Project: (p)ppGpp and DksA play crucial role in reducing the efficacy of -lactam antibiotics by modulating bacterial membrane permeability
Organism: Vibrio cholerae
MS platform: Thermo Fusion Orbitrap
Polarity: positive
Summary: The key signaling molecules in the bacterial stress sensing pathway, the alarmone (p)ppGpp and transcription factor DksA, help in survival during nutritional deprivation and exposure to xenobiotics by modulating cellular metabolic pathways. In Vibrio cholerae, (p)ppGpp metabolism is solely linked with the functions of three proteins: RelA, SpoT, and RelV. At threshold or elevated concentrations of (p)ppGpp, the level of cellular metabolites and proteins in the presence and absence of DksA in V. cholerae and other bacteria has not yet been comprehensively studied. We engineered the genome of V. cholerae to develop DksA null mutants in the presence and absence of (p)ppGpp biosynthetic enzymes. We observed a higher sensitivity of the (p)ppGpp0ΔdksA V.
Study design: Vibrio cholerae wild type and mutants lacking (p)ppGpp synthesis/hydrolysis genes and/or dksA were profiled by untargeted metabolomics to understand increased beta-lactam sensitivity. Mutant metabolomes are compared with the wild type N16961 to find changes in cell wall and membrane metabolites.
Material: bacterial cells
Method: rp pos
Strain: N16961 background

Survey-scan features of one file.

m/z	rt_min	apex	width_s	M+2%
427.3782	10.26	4.6e4	25	-
417.1392	10.26	3.0e4	7	-
485.8542	10.26	2.2e4	11	-
303.1957	10.26	1.9e4	49	-
257.1900	10.26	1.8e4	34	-
370.3318	10.26	1.8e4	11	-
273.1851	10.26	1.5e4	34	-
792.5734	10.26	1.4e4	21	-
353.3052	10.26	1.4e4	7	-
882.5702	10.26	1.4e4	19	-
775.5484	10.26	1.4e4	11	-
392.2877	10.26	1.0e4	18	-
195.1743	10.29	4.1e4	9	-
537.5353	10.29	2.9e4	37	-
372.3112	10.29	2.1e4	9	-
401.1670	10.29	1.5e4	7	-
463.8411	10.29	1.3e4	12	-
285.1911	10.29	1.2e4	11	-
209.1900	10.29	1.1e4	14	-
228.1959	10.32	4.9e4	9	-
289.2163	10.32	2.9e4	11	-
177.1638	10.32	2.6e4	7	-
449.3602	10.32	2.4e4	21	-
539.2616	10.32	1.8e4	11	-
325.1774	10.32	1.2e4	14	-
144.1383	10.32	1.0e4	67	-
357.2610	10.35	3.1e4	7	-
253.2158	10.35	2.7e4	19	-
313.2349	10.35	2.3e4	12	-
469.3290	10.35	1.8e4	14	-
247.2268	10.35	1.3e4	14	-
295.2256	10.35	1.2e4	16	-
447.3468	10.38	4.2e4	16	-
269.2115	10.38	3.8e4	7	-
445.3138	10.38	3.2e4	9	-
401.2875	10.38	3.0e4	12	-
228.2322	10.38	2.3e4	19	-
373.2185	10.38	2.1e4	42	-
709.4807	10.38	2.0e4	25	-
396.3322	10.38	1.8e4	14	-
273.2214	10.38	1.5e4	7	-
335.2792	10.38	1.4e4	14	-
393.2976	10.38	1.3e4	30	-
267.0327	10.38	1.1e4	21	-
273.2425	10.38	1.1e4	34	-
125.0390	10.38	9.0e3	9	-
379.3057	10.38	8.3e3	12	-
484.3847	10.41	3.6e4	9	-
528.4108	10.41	3.5e4	9	-
572.4368	10.41	3.5e4	9	-
616.4633	10.41	2.9e4	7	-
660.4909	10.41	2.8e4	7	-
440.3585	10.41	2.3e4	9	-
489.3398	10.41	2.3e4	12	-
577.3925	10.41	2.2e4	12	-
533.3661	10.41	2.0e4	11	-
621.4180	10.41	1.9e4	11	-
223.2056	10.41	1.3e4	51	-
717.9689	10.41	1.3e4	9	-
688.9866	10.41	1.3e4	19	-
423.3319	10.41	1.2e4	11	-
339.2894	10.41	1.1e4	28	-
233.1900	10.41	1.1e4	27	-
728.4627	10.41	9.7e3	9	-
313.1988	10.41	8.1e3	23	-
714.5067	10.44	4.7e4	55	-
696.4727	10.44	3.6e4	14	-
315.1945	10.44	2.7e4	27	-
395.2402	10.44	1.6e4	16	-
724.9766	10.44	1.5e4	18	-
295.2271	10.44	1.3e4	7	-
708.4553	10.44	1.2e4	35	-
732.5175	10.44	1.1e4	30	-
734.4962	10.44	1.0e4	11	-
428.4099	10.47	4.2e4	7	-
649.5513	10.47	3.9e4	18	-
531.4077	10.47	3.3e4	18	-
395.2769	10.47	2.6e4	16	-
328.3210	10.47	2.6e4	18	-
764.4167	10.47	2.5e4	30	-
704.4561	10.47	2.1e4	37	-
277.2165	10.47	2.0e4	32	-
279.2320	10.47	2.0e4	35	-
282.2792	10.47	2.0e4	21	-
684.4689	10.47	1.7e4	21	-
553.3895	10.47	1.5e4	18	-
715.4505	10.47	1.4e4	48	-
305.2113	10.47	9.9e3	25	-
312.3625	10.50	4.6e4	9	-
360.2106	10.50	2.3e4	30	-
355.2844	10.50	2.3e4	14	-
691.9514	10.50	2.1e4	28	-
513.6434	10.50	1.8e4	11	-
357.3003	10.50	1.2e4	12	-
281.2475	10.53	4.3e4	9	-
457.4363	10.53	4.0e4	11	-
577.3571	10.53	3.3e4	12	-
903.5468	10.53	2.6e4	11	-
237.6269	10.53	2.5e4	9	-
664.2824	10.53	1.8e4	28	-
